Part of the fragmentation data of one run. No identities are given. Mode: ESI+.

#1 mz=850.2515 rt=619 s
223.067 : 205
281.052 : 168
285.012 : 160
297.084 : 113
299.063 : 386
341.018 : 166
355.071 : 999
356.072 : 399
357.071 : 249
359.032 : 376
371.103 : 436
373.094 : 119
429.091 : 270
685.542 : 146

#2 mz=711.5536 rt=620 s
265.258 : 64
407.319 : 71
409.330 : 97
429.294 : 105
431.316 : 84
575.502 : 78
601.520 : 155
623.508 : 81
645.545 : 352
646.544 : 135
708.170 : 58
709.174 : 88
709.595 : 290
711.555 : 999

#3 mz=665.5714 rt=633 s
136.063 : 81
250.261 : 22
251.257 : 16
262.252 : 61
263.263 : 13
264.270 : 38
280.263 : 16
282.279 : 18
311.297 : 34
629.606 : 14
663.468 : 50
665.573 : 999

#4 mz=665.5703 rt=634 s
136.062 : 65
195.102 : 20
250.253 : 20
252.269 : 15
262.256 : 41
263.256 : 18
281.274 : 15
311.303 : 28
349.201 : 19
551.330 : 15
628.602 : 14
663.448 : 23
663.495 : 26
665.571 : 999

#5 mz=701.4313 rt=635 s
228.153 : 39
285.010 : 37
299.066 : 64
355.073 : 83
563.505 : 48
630.585 : 27
645.371 : 999
646.374 : 464
647.376 : 110
647.522 : 27
698.626 : 25
699.574 : 27
699.638 : 26
701.429 : 50

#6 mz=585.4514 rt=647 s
82.946 : 19
193.090 : 18
239.130 : 21
295.149 : 20
311.150 : 19
333.169 : 27
529.390 : 55
583.461 : 17
585.451 : 999

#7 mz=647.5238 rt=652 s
95.087 : 45
137.059 : 45
209.081 : 72
369.302 : 91
383.319 : 172
391.282 : 129
405.292 : 80
419.317 : 73
537.485 : 176
538.503 : 86
645.499 : 57
645.548 : 123
647.528 : 999

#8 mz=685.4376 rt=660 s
685.437 : 999

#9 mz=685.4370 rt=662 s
685.437 : 999

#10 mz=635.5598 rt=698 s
266.285 : 116
268.293 : 45
269.312 : 27
283.263 : 31
615.624 : 30
632.510 : 27
632.624 : 35
633.148 : 48
633.429 : 93
633.644 : 31
635.559 : 999

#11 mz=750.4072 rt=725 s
184.074 : 14
361.273 : 29
693.353 : 13
695.344 : 13
709.380 : 999
710.383 : 476
711.379 : 487
712.383 : 167
713.389 : 34

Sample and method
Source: Homo sapiens
Mass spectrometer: maXis
Preparation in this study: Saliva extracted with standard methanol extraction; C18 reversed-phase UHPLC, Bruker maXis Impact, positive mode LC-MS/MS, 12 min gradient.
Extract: methanol
Time: time point 6
Material: saliva
Project: SEED - Saliva Metabolomics
